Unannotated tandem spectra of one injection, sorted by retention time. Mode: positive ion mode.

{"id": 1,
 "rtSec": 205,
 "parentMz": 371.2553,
 "mz_values": [86.096,93.071,99.082,119.085,163.113,177.129,180.142,185.130,194.156,198.151,212.164,220.134,223.146,227.171,237.162,241.152,275.199,292.222,293.214,369.185,369.237,371.257],
 "intensity_values": [6,3,8,4,5,10,5,3,6,16,9,2,4,2,3,3,4,4,3,4,3,100]}

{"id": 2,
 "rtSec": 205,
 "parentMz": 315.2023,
 "mz_values": [85.039,86.095,119.088,145.098,147.118,161.100,168.139,173.100,186.146,212.168,227.122,229.155,234.146,237.161,238.166,255.172,256.166,262.162,300.199,313.183,313.309,315.205],
 "intensity_values": [25,31,20,23,22,34,73,22,59,54,24,51,21,100,39,67,28,21,36,56,26,61]}

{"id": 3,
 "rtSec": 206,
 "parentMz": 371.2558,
 "mz_values": [81.070,86.095,99.079,149.134,159.123,163.114,177.129,178.129,180.143,187.112,194.156,198.152,199.152,212.164,236.164,243.134,275.201,293.211,369.134,369.212,369.241,371.255],
 "intensity_values": [3,7,4,2,2,4,5,2,4,3,2,11,2,6,2,2,3,4,3,5,4,100]}

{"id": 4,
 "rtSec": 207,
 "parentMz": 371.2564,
 "mz_values": [81.069,86.096,99.085,115.071,119.086,120.081,132.105,133.099,163.114,177.128,180.143,194.157,198.149,201.122,212.168,213.159,275.198,279.161,369.197,369.234,369.719,371.256],
 "intensity_values": [5,5,3,2,3,6,3,2,3,3,4,8,5,3,3,3,5,3,7,6,3,100]}

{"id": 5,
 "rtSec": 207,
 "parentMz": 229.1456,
 "mz_values": [85.039,87.056,119.076,134.076,136.083,147.120,148.086,149.072,154.104,157.093,163.149,165.132,167.116,172.155,173.096,184.107,201.065,202.066,205.159,211.131,216.148,229.149],
 "intensity_values": [22,9,9,7,11,9,7,10,8,8,10,13,7,11,10,11,11,9,17,15,9,100]}

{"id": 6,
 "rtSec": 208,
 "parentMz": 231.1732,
 "mz_values": [85.038,86.038,87.056,97.098,101.062,122.104,133.026,142.124,151.113,156.064,163.010,167.122,172.073,172.139,188.157,189.070,190.093,195.784,213.113,223.152,227.078,231.172],
 "intensity_values": [18,4,9,5,6,5,5,22,4,5,5,7,5,7,6,5,5,5,9,6,5,100]}

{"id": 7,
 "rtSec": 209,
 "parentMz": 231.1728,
 "mz_values": [79.055,85.040,96.078,97.100,99.042,100.113,111.078,114.133,142.121,148.117,158.087,159.124,161.135,171.109,171.140,176.089,176.119,207.108,212.163,214.117,222.160,231.174],
 "intensity_values": [6,16,5,8,4,5,12,5,20,5,12,7,4,5,8,6,7,6,7,6,10,100]}

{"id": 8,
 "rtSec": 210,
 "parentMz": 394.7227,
 "mz_values": [76.040,86.096,89.059,120.080,129.071,130.069,132.104,213.126,214.131,227.122,233.123,233.165,255.114,259.121,261.166,283.110,343.204,343.711,357.205,392.250,393.169,393.217],
 "intensity_values": [11,50,11,50,16,11,11,100,16,77,15,23,32,10,27,22,12,11,11,18,21,22]}

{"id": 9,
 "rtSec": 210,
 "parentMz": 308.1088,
 "mz_values": [130.066,131.069,306.185,308.108],
 "intensity_values": [100,11,2,31]}

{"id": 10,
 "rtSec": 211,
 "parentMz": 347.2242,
 "mz_values": [86.095,95.087,145.100,147.119,158.111,171.119,185.097,187.057,209.102,213.126,243.141,265.165,265.198,283.206,293.213,301.220,311.202,312.203,313.185,329.208,330.225,347.224],
 "intensity_values": [36,21,18,24,29,27,18,18,18,20,21,18,27,19,21,18,74,19,20,100,22,66]}

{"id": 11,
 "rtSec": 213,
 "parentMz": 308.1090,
 "mz_values": [81.070,84.081,86.096,116.072,125.095,130.066,131.069,137.060,141.080,145.104,161.098,169.104,193.121,196.137,265.091,265.260,283.151,290.215,291.198,291.842,293.215,308.107],
 "intensity_values": [3,2,3,3,3,100,11,3,3,4,5,3,3,10,3,3,3,2,6,3,3,26]}

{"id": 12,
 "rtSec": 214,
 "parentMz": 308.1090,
 "mz_values": [84.043,125.094,130.066,131.065,132.081,145.105,147.089,147.129,165.093,168.140,193.145,196.133,203.059,216.102,223.888,265.256,273.186,289.181,293.220,297.692,298.708,308.109],
 "intensity_values": [4,3,100,11,6,5,3,3,3,4,3,21,3,3,3,5,7,4,6,4,5,25]}

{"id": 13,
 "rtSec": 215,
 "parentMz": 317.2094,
 "mz_values": [85.040,119.091,132.082,133.099,134.064,148.076,154.086,163.076,166.089,194.079,195.087,263.130,273.158,291.176,299.150,299.208,300.150,301.154,302.109,302.153,315.199,317.208],
 "intensity_values": [48,10,10,16,14,65,20,12,100,49,12,11,14,22,27,12,10,75,15,14,23,84]}

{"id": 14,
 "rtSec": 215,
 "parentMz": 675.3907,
 "mz_values": [86.096,120.083,159.093,171.078,201.125,213.135,215.141,300.123,311.201,318.133,333.177,334.183,431.211,544.298,545.309,671.835,672.345,672.414,672.866,673.374,673.432,675.398],
 "intensity_values": [19,22,18,17,16,19,44,40,17,23,60,17,18,37,27,30,28,28,18,44,23,100]}

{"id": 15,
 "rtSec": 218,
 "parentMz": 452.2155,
 "mz_values": [86.095,116.072,120.080,121.086,147.117,156.079,161.044,168.139,180.103,201.126,213.127,215.140,216.138,229.158,279.170,284.141,416.189,434.208,450.207,450.245,450.269,452.216],
 "intensity_values": [56,56,57,27,27,32,66,34,29,35,29,46,30,27,27,36,100,37,41,38,39,60]}

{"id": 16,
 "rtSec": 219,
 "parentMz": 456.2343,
 "mz_values": [86.097,116.071,120.081,136.077,168.141,183.154,185.168,211.148,213.127,214.111,215.141,216.144,229.156,238.156,245.185,249.166,326.249,341.175,437.255,438.204,453.202,454.290],
 "intensity_values": [25,100,20,18,16,25,21,21,15,14,13,18,17,17,22,13,18,29,15,13,29,13]}

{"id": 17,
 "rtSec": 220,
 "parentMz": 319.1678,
 "mz_values": [104.056,133.033,135.083,148.076,166.090,171.113,176.147,194.085,195.088,203.143,222.160,226.147,239.166,273.160,274.143,281.120,291.177,300.187,301.153,302.154,317.213,319.172],
 "intensity_values": [32,20,26,54,100,15,15,80,35,24,17,28,16,44,21,16,18,16,71,54,38,58]}

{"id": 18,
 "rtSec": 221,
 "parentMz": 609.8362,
 "mz_values": [86.096,106.066,120.082,129.104,159.096,171.147,182.121,185.169,200.145,213.164,279.128,327.212,405.151,496.263,503.760,607.000,607.263,607.327,607.806,607.845,608.326,609.837],
 "intensity_values": [46,14,20,31,17,23,14,38,26,21,15,13,16,14,15,16,14,20,16,16,55,100]}

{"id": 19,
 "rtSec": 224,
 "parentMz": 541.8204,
 "mz_values": [84.078,86.096,118.084,120.081,129.104,136.079,150.057,156.077,159.094,217.134,227.112,227.176,229.121,235.111,295.162,379.207,428.732,429.236,429.732,539.293,539.335,540.284],
 "intensity_values": [26,92,25,37,33,38,67,25,34,27,22,37,25,22,24,26,100,69,33,47,22,49]}

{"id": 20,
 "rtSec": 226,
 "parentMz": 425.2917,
 "mz_values": [86.096,166.084,169.101,171.120,175.114,211.152,225.171,233.166,253.158,270.202,271.208,335.239,353.247,354.252,355.195,369.242,371.260,372.266,387.252,389.267,405.263,423.245],
 "intensity_values": [20,10,11,12,11,12,13,12,11,25,18,23,100,17,12,16,86,32,12,12,11,15]}

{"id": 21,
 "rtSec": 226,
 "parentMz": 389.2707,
 "mz_values": [86.097,116.070,139.116,145.104,157.108,173.098,198.128,201.128,217.163,221.159,239.164,286.199,335.242,341.257,353.253,371.261,372.266,379.210,387.164,387.216,387.254,389.265],
 "intensity_values": [37,26,26,30,34,31,32,29,34,27,26,26,33,53,74,100,43,28,27,48,53,77]}

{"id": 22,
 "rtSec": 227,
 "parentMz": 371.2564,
 "mz_values": [120.081,131.085,154.127,161.133,163.112,170.057,171.119,177.129,193.094,195.146,200.168,209.130,210.159,215.139,229.093,293.211,308.197,313.205,353.249,354.175,369.222,371.257],
 "intensity_values": [16,10,10,10,13,8,9,14,9,9,10,9,11,29,8,10,11,10,25,24,40,100]}

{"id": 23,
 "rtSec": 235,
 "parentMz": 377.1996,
 "mz_values": [86.096,87.042,99.080,120.081,121.103,151.112,155.071,161.133,173.086,179.144,189.114,227.126,245.139,277.124,277.217,278.227,295.225,315.193,317.212,339.186,359.234,375.205],
 "intensity_values": [21,22,21,28,25,43,23,21,30,28,51,30,28,22,100,35,78,24,25,30,21,34]}

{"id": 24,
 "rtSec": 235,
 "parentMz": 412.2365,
 "mz_values": [86.096,99.079,120.078,125.097,135.115,145.096,147.117,189.113,209.133,259.221,276.164,277.218,278.218,279.233,295.224,315.202,359.182,394.201,395.222,410.236,410.688,412.233],
 "intensity_values": [41,37,21,28,21,19,33,42,22,19,18,95,21,100,42,20,23,23,19,40,18,60]}

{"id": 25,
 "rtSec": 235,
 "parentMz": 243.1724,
 "mz_values": [95.086,110.078,117.072,119.088,154.125,155.127,159.060,163.078,180.109,181.103,190.096,191.996,195.157,197.130,200.122,200.166,201.171,203.150,224.110,226.147,237.029,241.121],
 "intensity_values": [6,5,6,6,29,3,5,3,6,4,3,4,4,19,5,100,25,3,4,6,4,4]}

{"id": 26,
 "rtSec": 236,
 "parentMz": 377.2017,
 "mz_values": [86.097,88.041,99.079,125.098,145.106,155.069,161.132,171.121,179.144,189.113,196.139,209.112,227.128,259.117,259.174,277.135,277.216,295.227,339.171,363.169,375.251,377.203],
 "intensity_values": [20,19,27,28,18,23,24,20,28,46,16,21,17,22,31,22,100,65,18,18,18,36]}

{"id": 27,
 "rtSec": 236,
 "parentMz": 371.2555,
 "mz_values": [85.028,121.099,125.098,143.092,145.101,156.141,159.091,167.115,214.166,217.136,239.148,253.154,257.186,292.214,305.210,311.210,315.196,335.191,351.172,351.218,369.225,371.251],
 "intensity_values": [30,37,36,29,41,27,45,30,36,31,27,27,27,33,27,29,33,28,29,36,96,100]}

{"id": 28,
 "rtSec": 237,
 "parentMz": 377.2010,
 "mz_values": [81.068,99.081,120.082,125.098,145.102,147.119,151.112,163.112,173.083,179.146,180.145,209.120,259.209,277.127,277.217,295.226,321.172,339.184,345.157,357.201,359.191,375.211],
 "intensity_values": [17,42,17,13,16,18,18,18,14,40,24,14,14,23,100,67,13,21,16,14,14,20]}

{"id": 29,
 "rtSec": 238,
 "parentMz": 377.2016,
 "mz_values": [95.086,97.101,99.083,101.108,132.101,133.101,149.134,151.112,173.138,179.146,183.118,189.113,209.116,235.151,269.195,275.203,277.217,295.230,315.187,359.203,363.167,375.191],
 "intensity_values": [24,26,46,26,23,24,21,34,28,24,25,22,25,45,29,29,100,56,23,24,25,35]}

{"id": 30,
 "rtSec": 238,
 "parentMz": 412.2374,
 "mz_values": [123.084,132.075,142.074,171.112,173.121,175.117,185.134,189.113,197.134,218.159,225.113,239.134,257.199,277.220,279.234,295.231,296.255,366.243,393.213,395.254,410.227,412.242],
 "intensity_values": [20,26,19,18,24,19,29,23,21,24,18,21,23,39,69,100,24,20,18,23,26,57]}

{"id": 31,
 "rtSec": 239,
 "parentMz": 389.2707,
 "mz_values": [105.069,115.044,116.069,120.080,131.050,145.102,147.081,173.101,177.129,207.031,209.053,249.165,273.182,297.184,333.206,351.232,353.260,369.243,371.261,387.110,387.177,389.270],
 "intensity_values": [21,22,23,20,36,27,23,28,20,29,20,20,21,21,26,37,20,20,100,71,43,53]}

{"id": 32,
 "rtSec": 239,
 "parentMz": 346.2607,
 "mz_values": [116.073,117.038,149.095,173.122,183.148,186.093,196.136,202.125,211.140,214.091,215.097,225.179,226.126,229.156,230.118,232.157,275.204,293.206,297.183,309.208,328.241,346.262],
 "intensity_values": [7,52,8,13,6,6,9,22,6,28,7,6,6,6,38,9,6,7,10,8,10,100]}

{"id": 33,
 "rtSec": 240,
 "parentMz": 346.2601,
 "mz_values": [106.064,117.037,121.099,139.114,155.110,160.134,167.085,173.119,186.097,196.134,202.123,203.122,211.148,214.089,229.156,230.123,291.195,310.203,311.222,327.171,328.248,346.261],
 "intensity_values": [7,62,7,9,11,10,7,10,24,15,27,8,8,35,9,36,11,8,8,8,14,100]}

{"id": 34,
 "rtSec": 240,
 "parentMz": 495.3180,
 "mz_values": [84.045,86.096,116.072,120.078,126.021,132.102,136.078,156.141,184.076,191.096,197.131,213.127,214.134,229.159,305.154,312.192,313.192,458.199,462.270,480.286,492.227,493.286],
 "intensity_values": [7,14,8,7,9,6,7,7,42,6,6,100,8,7,7,8,6,6,8,10,9,8]}

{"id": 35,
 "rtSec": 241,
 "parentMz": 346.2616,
 "mz_values": [91.055,97.101,117.038,118.043,119.087,131.089,135.119,142.121,155.104,160.134,161.099,184.139,186.095,195.143,202.120,214.091,291.198,293.218,327.212,331.187,344.244,346.261],
 "intensity_values": [6,6,23,5,6,6,6,8,7,5,7,5,14,5,9,26,9,6,6,9,9,100]}

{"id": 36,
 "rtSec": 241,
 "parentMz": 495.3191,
 "mz_values": [86.096,159.092,184.076,184.133,190.093,197.128,213.125,214.128,216.138,223.158,304.158,307.170,312.195,342.194,355.261,380.259,442.302,462.265,477.190,477.300,493.249,493.301],
 "intensity_values": [7,5,29,10,3,4,100,7,4,4,7,4,14,3,5,5,4,4,3,4,7,4]}

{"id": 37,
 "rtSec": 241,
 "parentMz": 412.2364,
 "mz_values": [83.087,120.082,132.093,161.134,171.100,189.112,213.125,239.137,242.078,243.139,275.211,277.219,295.231,296.237,331.195,335.233,353.237,354.257,366.217,393.241,393.277,410.219],
 "intensity_values": [27,28,32,24,35,83,80,28,21,39,21,56,100,26,29,22,22,23,30,24,23,50]}

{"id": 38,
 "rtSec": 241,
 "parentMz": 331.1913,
 "mz_values": [84.081,85.038,119.085,153.095,173.097,181.105,182.109,199.113,211.107,211.151,225.131,249.165,254.167,255.166,267.174,268.175,285.186,313.184,315.163,315.193,329.260,331.192],
 "intensity_values": [28,23,21,22,27,25,31,26,23,27,18,23,23,20,100,18,54,41,53,26,19,58]}

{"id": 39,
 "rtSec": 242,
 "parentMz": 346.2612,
 "mz_values": [79.056,117.038,125.096,142.128,155.109,157.099,160.137,173.121,186.103,196.136,211.111,211.136,214.090,214.147,294.226,300.196,311.225,312.223,327.171,331.196,344.252,346.260],
 "intensity_values": [3,10,5,3,9,3,4,7,6,6,4,5,13,4,3,3,8,3,3,4,5,100]}

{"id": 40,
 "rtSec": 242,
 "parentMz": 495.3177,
 "mz_values": [86.096,129.104,132.102,161.131,169.134,184.076,184.135,213.126,214.125,229.077,304.168,312.196,380.258,463.304,477.285,478.293,480.278,480.308,492.316,492.772,493.780,495.320],
 "intensity_values": [7,3,5,4,3,35,7,100,13,4,5,17,4,3,5,5,5,4,5,4,3,6]}

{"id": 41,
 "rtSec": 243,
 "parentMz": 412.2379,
 "mz_values": [86.099,121.095,125.098,161.137,163.149,170.117,180.102,189.112,195.144,209.133,213.124,249.094,277.218,279.231,295.157,295.228,339.231,351.225,353.243,356.269,410.214,410.256],
 "intensity_values": [49,23,44,25,35,28,26,80,26,29,76,23,72,90,50,100,26,24,25,40,52,52]}

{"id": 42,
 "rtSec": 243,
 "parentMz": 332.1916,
 "mz_values": [81.070,85.064,131.087,145.102,149.133,173.135,209.158,211.114,211.150,219.138,237.120,237.152,255.160,267.177,268.177,269.189,285.189,295.170,313.183,315.174,316.164,332.189],
 "intensity_values": [12,11,14,17,10,30,13,41,10,20,11,19,25,100,11,11,40,10,14,25,14,71]}

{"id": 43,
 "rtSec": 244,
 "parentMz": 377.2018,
 "mz_values": [77.090,93.069,99.081,107.086,119.085,130.087,135.119,159.098,161.135,163.116,179.145,189.113,203.128,209.115,245.141,277.221,295.231,319.226,358.179,375.182,375.219,375.259],
 "intensity_values": [11,12,30,14,13,13,11,14,13,13,20,12,11,13,43,100,61,21,15,14,32,17]}

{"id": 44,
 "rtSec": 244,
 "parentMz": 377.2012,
 "mz_values": [99.080,119.089,120.083,125.098,151.113,161.133,163.112,179.145,181.124,189.111,221.157,245.138,259.207,277.217,278.226,295.229,296.227,317.229,319.224,323.184,339.238,375.201],
 "intensity_values": [22,11,9,14,19,11,11,14,9,10,11,28,11,100,11,51,12,9,24,13,11,17]}

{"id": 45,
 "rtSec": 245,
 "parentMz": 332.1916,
 "mz_values": [95.083,143.085,155.084,159.116,171.104,172.129,185.108,191.146,201.129,210.142,211.114,219.141,237.152,255.160,267.177,268.182,285.184,313.183,313.242,315.159,330.189,332.192],
 "intensity_values": [16,19,14,14,12,13,11,12,11,11,29,21,24,28,100,31,25,22,12,33,13,78]}

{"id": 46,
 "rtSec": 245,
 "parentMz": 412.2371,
 "mz_values": [81.070,86.097,95.086,116.071,136.077,159.118,161.136,171.101,179.142,189.115,199.141,209.161,213.121,243.213,277.217,278.224,279.231,295.166,295.231,296.230,353.244,410.265],
 "intensity_values": [20,12,39,68,32,13,30,22,17,30,13,15,18,12,44,15,100,13,74,21,13,21]}

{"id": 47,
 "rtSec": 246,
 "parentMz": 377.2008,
 "mz_values": [81.071,93.069,99.080,145.100,151.115,161.135,163.110,165.132,179.144,181.131,209.118,227.130,245.141,277.219,279.232,295.226,296.233,357.173,358.200,375.202,375.229,377.198],
 "intensity_values": [20,19,24,13,17,29,17,13,29,20,33,32,35,100,13,97,20,15,15,22,31,17]}

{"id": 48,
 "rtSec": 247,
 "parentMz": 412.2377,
 "mz_values": [116.073,131.087,136.082,159.084,166.088,175.116,189.113,213.126,277.220,278.218,279.237,280.238,292.230,295.232,313.233,351.217,356.269,377.204,410.196,410.238,410.285,412.242],
 "intensity_values": [28,18,20,21,17,30,27,32,73,23,72,48,25,100,17,17,19,20,22,25,38,25]}

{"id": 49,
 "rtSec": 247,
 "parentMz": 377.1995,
 "mz_values": [95.086,99.078,119.087,125.098,151.111,161.134,179.145,189.110,209.119,227.127,241.191,245.140,259.207,277.218,295.230,319.228,339.180,357.191,375.194,375.221,375.254,377.204],
 "intensity_values": [28,32,23,16,25,36,26,16,31,39,17,31,24,100,79,18,16,16,32,31,27,24]}

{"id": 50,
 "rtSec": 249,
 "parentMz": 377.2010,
 "mz_values": [99.078,123.116,131.088,133.102,151.080,151.111,160.134,161.137,163.115,179.144,209.122,211.149,221.119,227.123,245.139,247.119,259.218,277.221,295.227,296.233,357.278,375.226],
 "intensity_values": [19,20,21,19,27,25,19,28,40,56,55,20,25,18,19,20,18,100,53,24,19,20]}

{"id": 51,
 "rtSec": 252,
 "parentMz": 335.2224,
 "mz_values": [106.063,121.102,133.104,147.076,161.125,173.134,175.107,202.126,220.096,221.158,248.944,249.906,269.192,271.207,273.190,289.216,299.208,315.192,317.210,325.146,328.668,333.210],
 "intensity_values": [19,22,24,26,17,22,21,15,16,15,22,20,36,35,29,21,19,18,100,31,23,36]}

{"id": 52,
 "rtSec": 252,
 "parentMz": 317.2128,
 "mz_values": [81.026,120.080,145.103,149.094,159.087,175.078,197.134,209.131,211.149,223.148,254.137,261.165,269.201,299.137,299.200,300.199,301.229,302.005,302.179,303.201,315.200,317.212],
 "intensity_values": [13,15,37,14,16,13,19,14,20,15,17,22,15,14,16,14,14,16,19,13,100,92]}

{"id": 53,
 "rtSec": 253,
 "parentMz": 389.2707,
 "mz_values": [86.095,119.084,131.088,141.089,145.103,159.117,171.120,173.132,227.141,285.188,293.224,308.220,312.230,335.233,352.213,353.247,354.256,369.247,371.259,372.264,387.250,389.268],
 "intensity_values": [17,14,14,13,14,32,16,22,12,14,12,28,15,26,15,75,22,35,100,35,29,37]}

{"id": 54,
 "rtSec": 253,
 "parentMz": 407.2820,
 "mz_values": [131.086,145.103,158.107,159.118,169.101,194.118,199.146,201.166,203.110,245.152,249.158,308.225,330.202,335.237,353.249,369.245,371.256,389.273,391.216,405.234,405.258,407.284],
 "intensity_values": [25,28,17,38,18,32,18,19,21,18,21,88,20,18,100,35,73,27,26,18,18,39]}

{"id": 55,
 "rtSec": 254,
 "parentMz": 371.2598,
 "mz_values": [81.067,145.099,157.102,159.119,175.115,175.150,183.116,213.164,225.163,227.143,245.156,253.187,261.186,293.220,299.200,335.237,353.186,353.254,354.255,355.263,369.226,371.257],
 "intensity_values": [16,14,15,21,13,12,11,11,14,12,11,10,16,13,18,29,16,58,21,40,19,100]}

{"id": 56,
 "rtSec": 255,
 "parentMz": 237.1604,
 "mz_values": [84.079,107.086,121.074,130.042,136.052,138.048,142.123,149.009,149.055,151.115,159.125,164.143,165.077,186.077,191.133,191.158,218.146,219.153,223.165,224.134,227.094,237.159],
 "intensity_values": [11,12,13,11,54,20,69,20,13,11,14,11,15,13,10,37,10,100,10,10,11,84]}

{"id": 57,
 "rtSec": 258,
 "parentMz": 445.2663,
 "mz_values": [93.071,120.084,137.096,154.125,172.133,177.129,197.130,215.143,249.155,353.248,371.260,372.260,385.239,386.242,389.269,390.268,395.299,410.235,442.303,443.151,443.201,443.266],
 "intensity_values": [27,24,23,38,100,36,32,93,22,95,61,73,63,23,45,26,24,23,32,24,29,53]}

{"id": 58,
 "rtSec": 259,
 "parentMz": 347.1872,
 "mz_values": [75.026,81.069,135.119,155.084,181.106,183.111,187.113,189.097,195.117,205.131,210.147,237.166,253.165,275.205,283.174,291.199,303.197,311.301,329.168,330.174,331.191,347.184],
 "intensity_values": [20,24,25,29,20,21,22,31,22,25,20,51,22,33,100,21,22,21,45,36,29,21]}

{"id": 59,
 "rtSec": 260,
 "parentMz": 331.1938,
 "mz_values": [97.100,119.088,123.122,133.103,167.109,200.125,203.106,210.140,212.115,225.131,230.135,261.148,267.174,269.167,283.170,284.129,285.185,313.184,313.310,315.201,329.193,331.198],
 "intensity_values": [24,23,31,19,20,30,22,21,18,19,20,25,66,23,53,20,52,29,27,37,19,100]}

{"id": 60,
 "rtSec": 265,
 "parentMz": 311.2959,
 "mz_values": [109.103,111.119,121.101,133.103,135.119,137.134,147.121,149.133,153.130,165.130,192.064,231.184,246.238,247.164,247.255,265.255,266.255,273.185,277.218,293.216,309.227,309.281],
 "intensity_values": [55,91,67,58,60,63,60,64,49,63,60,49,49,63,78,100,59,67,63,85,60,51]}

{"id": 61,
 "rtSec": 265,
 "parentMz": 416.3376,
 "mz_values": [81.069,99.078,102.092,126.128,129.104,135.115,143.088,153.131,191.149,195.101,203.110,265.170,284.150,292.198,301.151,317.205,335.208,336.236,397.219,399.188,414.269,416.338],
 "intensity_values": [3,2,4,2,2,3,2,2,3,12,3,3,2,2,2,7,2,2,3,3,7,100]}

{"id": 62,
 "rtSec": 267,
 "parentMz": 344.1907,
 "mz_values": [81.066,84.079,109.101,119.086,131.087,142.070,153.093,161.131,166.125,167.085,185.074,185.131,253.195,256.154,267.173,282.172,324.681,325.201,327.204,327.243,328.233,344.191],
 "intensity_values": [13,60,11,11,13,13,12,15,10,10,14,14,12,11,18,11,14,10,10,29,13,100]}

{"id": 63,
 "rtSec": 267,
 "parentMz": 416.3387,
 "mz_values": [99.080,102.093,109.097,139.114,161.133,169.103,172.078,173.096,175.116,188.109,195.089,226.149,271.205,275.198,317.215,379.209,396.243,397.211,401.197,414.243,414.315,416.338],
 "intensity_values": [3,8,4,5,6,3,4,3,5,3,3,3,3,4,7,4,4,3,5,14,8,100]}

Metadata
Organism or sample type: Mus musculus
Instrument: maXis
Preparation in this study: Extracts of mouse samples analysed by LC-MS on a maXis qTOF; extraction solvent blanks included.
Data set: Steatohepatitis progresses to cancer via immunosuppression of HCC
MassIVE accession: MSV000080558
